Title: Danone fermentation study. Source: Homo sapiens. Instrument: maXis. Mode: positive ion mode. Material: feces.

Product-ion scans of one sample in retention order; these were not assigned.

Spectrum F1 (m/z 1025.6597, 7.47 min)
main peaks [>20%]:
1025.657
other peaks [<20%]:
181.118 397.974 556.357 732.282 952.107 979.640 980.654 1021.659 1021.701

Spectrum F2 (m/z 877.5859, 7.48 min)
main peaks [>20%]:
877.585
other peaks [<20%]:
129.098 153.051 226.950 309.279 310.271 395.384 467.298 774.887 875.612

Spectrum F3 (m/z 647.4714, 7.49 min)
main peaks [>20%]:
337.102 647.474
other peaks [<20%]:
207.108 233.076 250.110 340.113 404.909 435.286 612.416 645.401

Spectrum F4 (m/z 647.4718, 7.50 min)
main peaks [>20%]:
337.103 647.475
other peaks [<20%]:
133.084 273.165 281.136 338.112 641.400 644.419 644.484 645.461

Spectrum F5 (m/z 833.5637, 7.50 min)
main peaks [>20%]:
833.559
other peaks [<20%]:
156.042 293.047 573.517 647.478 829.531 829.606 830.567 831.772 831.970

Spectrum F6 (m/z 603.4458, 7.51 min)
main peaks [>20%]:
603.448
other peaks [<20%]:
175.134 185.116 233.172 295.220 331.210 411.363 441.746 537.289 545.201

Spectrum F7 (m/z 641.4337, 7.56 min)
main peaks [>20%]:
641.434
other peaks [<20%]:
99.134 175.136 254.896 301.212 325.197 337.105 605.387 638.449 638.962

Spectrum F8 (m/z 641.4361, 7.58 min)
main peaks [>20%]:
641.434
other peaks [<20%]:
186.123 215.146 226.950 325.199 337.106 575.334 638.598 638.961 639.473

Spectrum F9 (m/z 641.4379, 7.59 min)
main peaks [>20%]:
641.438
other peaks [<20%]:
81.031 115.078 117.090 244.165 325.204 326.204 630.951 638.952 639.460

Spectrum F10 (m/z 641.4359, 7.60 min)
main peaks [>20%]:
641.438
other peaks [<20%]:
117.092 186.127 273.183 302.203 325.195 447.301 630.448 638.964 639.458

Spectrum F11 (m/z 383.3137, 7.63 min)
main peaks [>20%]:
338.340 383.313
other peaks [<20%]:
87.081 135.120 164.929 175.996 187.009 196.183 315.151 381.264

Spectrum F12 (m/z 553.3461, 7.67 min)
main peaks [>20%]:
550.635 551.318 551.632 553.345
other peaks [<20%]:
85.099 267.164 377.194 451.275 495.751 551.256

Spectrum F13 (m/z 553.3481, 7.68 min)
main peaks [>20%]:
550.629 551.318
other peaks [<20%]:
97.108 214.167 226.958 240.150 298.162 448.997 550.863 551.390

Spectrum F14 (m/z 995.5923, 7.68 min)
main peaks [>20%]:
995.603
other peaks [<20%]:
139.015 225.151 226.954 233.066 337.099 505.351 571.325 677.159 796.872

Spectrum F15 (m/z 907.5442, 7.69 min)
main peaks [>20%]:
907.553
other peaks [<20%]:
90.974 169.025 226.948 409.182 497.356 569.243 771.846 903.590 905.586

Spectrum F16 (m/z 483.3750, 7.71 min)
main peaks [>20%]:
481.358 483.379
other peaks [<20%]:
83.073 85.103 258.157 305.161 338.102 386.736 463.419 480.583

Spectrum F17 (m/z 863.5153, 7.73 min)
main peaks [>20%]:
551.317 863.520
other peaks [<20%]:
317.199 459.203 503.234 547.267 552.317 859.180 859.541 859.602

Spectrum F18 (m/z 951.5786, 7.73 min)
main peaks [>20%]:
951.583
other peaks [<20%]:
200.951 216.920 226.952 274.837 410.896 489.352 606.262 948.123 949.063

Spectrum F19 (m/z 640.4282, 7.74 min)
main peaks [>20%]:
325.201 337.108 637.391 640.424
other peaks [<20%]:
326.198 371.228 553.318 637.952 638.351 638.411

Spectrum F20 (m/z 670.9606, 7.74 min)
main peaks [>20%]:
670.957
other peaks [<20%]:
273.192 277.183 494.338 640.931 667.989 668.356 668.500 668.623 669.455

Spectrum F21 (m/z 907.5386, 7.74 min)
main peaks [>20%]:
907.548
other peaks [<20%]:
128.952 226.956 243.138 266.890 287.089 457.249 468.806 536.940 595.340

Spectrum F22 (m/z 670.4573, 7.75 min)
main peaks [>20%]:
670.456
other peaks [<20%]:
81.032 99.080 117.093 145.116 175.131 226.952 365.132 659.473 667.468

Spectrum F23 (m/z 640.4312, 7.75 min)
main peaks [>20%]:
337.103 640.431
other peaks [<20%]:
90.977 184.890 283.260 287.848 325.198 463.188 633.866 637.378

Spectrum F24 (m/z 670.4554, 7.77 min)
main peaks [>20%]:
670.456
other peaks [<20%]:
118.094 186.126 244.168 640.413 660.481 667.386 667.532 667.982 668.473

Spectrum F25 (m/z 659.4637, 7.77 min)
main peaks [>20%]:
81.032 117.090 186.118
other peaks [<20%]:
157.107 215.137 233.174 515.414 619.377 644.496 659.456

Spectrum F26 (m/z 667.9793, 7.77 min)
main peaks [>20%]:
89.061 90.975 101.068 117.088 216.147 244.170 311.297 337.096 365.138 665.484

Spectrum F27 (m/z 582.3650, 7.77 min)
main peaks [>20%]:
582.363
other peaks [<20%]:
87.044 125.022 139.101 171.033 184.898 208.060 226.964 255.254 580.403

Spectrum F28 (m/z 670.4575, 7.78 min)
main peaks [>20%]:
670.458
other peaks [<20%]:
117.091 128.953 302.738 365.136 389.248 667.462 667.499 667.995 668.486

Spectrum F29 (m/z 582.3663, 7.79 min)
main peaks [>20%]:
582.368
other peaks [<20%]:
87.043 157.097 244.867 258.163 341.196 459.327 559.873 575.383 579.897

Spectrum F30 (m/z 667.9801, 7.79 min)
main peaks [>20%]:
157.121 186.120 215.142 337.102 365.127 597.838 664.473 665.392 665.438 667.976

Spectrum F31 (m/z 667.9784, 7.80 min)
main peaks [>20%]:
117.091 118.099 186.124 215.145 273.186 313.231 665.436 665.500 666.442 667.978

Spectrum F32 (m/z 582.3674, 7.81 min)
main peaks [>20%]:
582.368
other peaks [<20%]:
81.031 87.044 200.121 229.143 418.262 559.867 560.367 579.893 580.381

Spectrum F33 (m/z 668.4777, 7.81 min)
main peaks [>20%]:
175.131 215.144 233.173 331.207 418.305 447.290 665.416 665.449 666.444 668.482

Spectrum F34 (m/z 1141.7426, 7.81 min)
main peaks [>20%]:
1141.742
other peaks [<20%]:
140.068 187.031 226.950 255.159 482.321 839.499 1095.791 1125.533 1137.795

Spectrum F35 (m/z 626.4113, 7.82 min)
main peaks [>20%]:
229.140 626.410
other peaks [<20%]:
87.044 100.044 126.065 216.921 226.951 532.823 623.406 624.436

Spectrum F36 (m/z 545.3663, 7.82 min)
main peaks [>20%]:
545.371
other peaks [<20%]:
177.115 337.116 538.349 542.329 542.798 543.308 543.372 543.420 543.453

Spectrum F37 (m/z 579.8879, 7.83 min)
main peaks [>20%]:
87.046 229.136 308.882 559.362 559.877 576.337 576.402 577.379 577.933 579.882

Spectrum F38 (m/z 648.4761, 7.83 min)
main peaks [>20%]:
337.103
other peaks [<20%]:
108.086 117.091 175.130 184.882 186.911 233.176 338.109 645.424 645.479

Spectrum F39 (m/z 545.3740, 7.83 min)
main peaks [>20%]:
542.347 543.424 545.371
other peaks [<20%]:
123.118 243.279 337.104 542.435 542.468 542.974 543.354

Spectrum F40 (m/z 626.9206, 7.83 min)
main peaks [>20%]:
626.915
other peaks [<20%]:
158.960 193.081 200.124 258.166 423.849 540.478 612.023 623.446 623.948

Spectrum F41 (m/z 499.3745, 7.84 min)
main peaks [>20%]:
499.374
other peaks [<20%]:
184.029 226.919 226.950 239.071 309.135 339.314 363.927 430.888 497.362

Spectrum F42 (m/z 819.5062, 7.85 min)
main peaks [>20%]:
819.494
other peaks [<20%]:
216.924 226.950 313.228 337.108 401.292 480.888 751.632 801.532 815.563

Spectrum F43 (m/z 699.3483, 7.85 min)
main peaks [>20%]:
337.105 338.106 670.454
other peaks [<20%]:
226.953 282.041 387.233 430.904 540.475 696.409 696.479

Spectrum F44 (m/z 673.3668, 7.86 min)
main peaks [>20%]:
670.458 670.958 671.459
other peaks [<20%]:
336.932 407.206 618.308 669.464 669.944 671.397 673.366

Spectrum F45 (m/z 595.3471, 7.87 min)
main peaks [>20%]:
593.334 595.351
other peaks [<20%]:
184.889 209.090 216.918 270.880 365.142 560.227 593.377 593.435

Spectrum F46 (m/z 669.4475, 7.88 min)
main peaks [>20%]:
669.452
other peaks [<20%]:
186.914 325.191 366.137 407.201 600.409 662.378 666.439 666.779 666.885

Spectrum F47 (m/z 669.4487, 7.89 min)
main peaks [>20%]:
244.161 669.446
other peaks [<20%]:
175.125 184.890 302.222 487.334 503.322 667.432 667.495 667.552

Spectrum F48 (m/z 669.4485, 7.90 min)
main peaks [>20%]:
669.446
other peaks [<20%]:
101.076 140.071 273.184 365.143 389.255 407.197 666.449 666.964 667.481

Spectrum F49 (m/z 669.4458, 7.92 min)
main peaks [>20%]:
669.447
other peaks [<20%]:
115.076 117.090 231.159 337.103 387.236 538.320 666.505 667.486 667.883

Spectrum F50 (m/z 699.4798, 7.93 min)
main peaks [>20%]:
699.478
other peaks [<20%]:
117.092 226.949 302.204 337.107 669.426 681.085 697.011 697.435 697.495

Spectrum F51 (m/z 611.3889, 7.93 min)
main peaks [>20%]:
611.384
other peaks [<20%]:
87.042 117.965 200.951 472.905 534.923 608.864 608.936 609.375 609.406

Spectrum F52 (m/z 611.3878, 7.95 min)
main peaks [>20%]:
611.386
other peaks [<20%]:
87.044 145.088 200.952 226.953 229.141 337.111 341.190 608.916 609.381

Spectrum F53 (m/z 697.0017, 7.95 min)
main peaks [>20%]:
117.091 175.131 213.117 215.142 226.949 244.163 337.110 389.281 695.404 697.005

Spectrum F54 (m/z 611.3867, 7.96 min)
main peaks [>20%]:
611.389
other peaks [<20%]:
87.043 200.950 203.127 252.880 415.236 566.298 608.916 609.408 609.885

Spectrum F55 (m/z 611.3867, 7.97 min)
main peaks [>20%]:
611.389
other peaks [<20%]:
87.044 200.130 203.125 258.158 261.145 588.888 607.444 608.909 609.411

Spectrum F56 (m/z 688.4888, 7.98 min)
main peaks [>20%]:
117.092 175.131 186.128 215.146 226.948 244.166 273.189 291.217
other peaks [<20%]:
90.977 686.471

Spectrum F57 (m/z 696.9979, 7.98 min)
main peaks [>20%]:
117.078 175.131 176.138 215.151 244.163 302.204 337.107 603.393 689.005 697.002

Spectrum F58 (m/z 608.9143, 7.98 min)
main peaks [>20%]:
87.046 117.091 133.082 229.139 319.207 337.095 588.396 588.891 606.437 608.911

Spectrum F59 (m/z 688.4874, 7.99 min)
main peaks [>20%]:
117.091 175.132 186.123 215.145 233.174 234.179 244.165 273.188 337.106 447.286

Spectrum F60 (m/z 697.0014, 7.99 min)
main peaks [>20%]:
117.090 175.131 226.951 337.108 505.330 686.888 696.999
other peaks [<20%]:
158.968 164.927 416.964
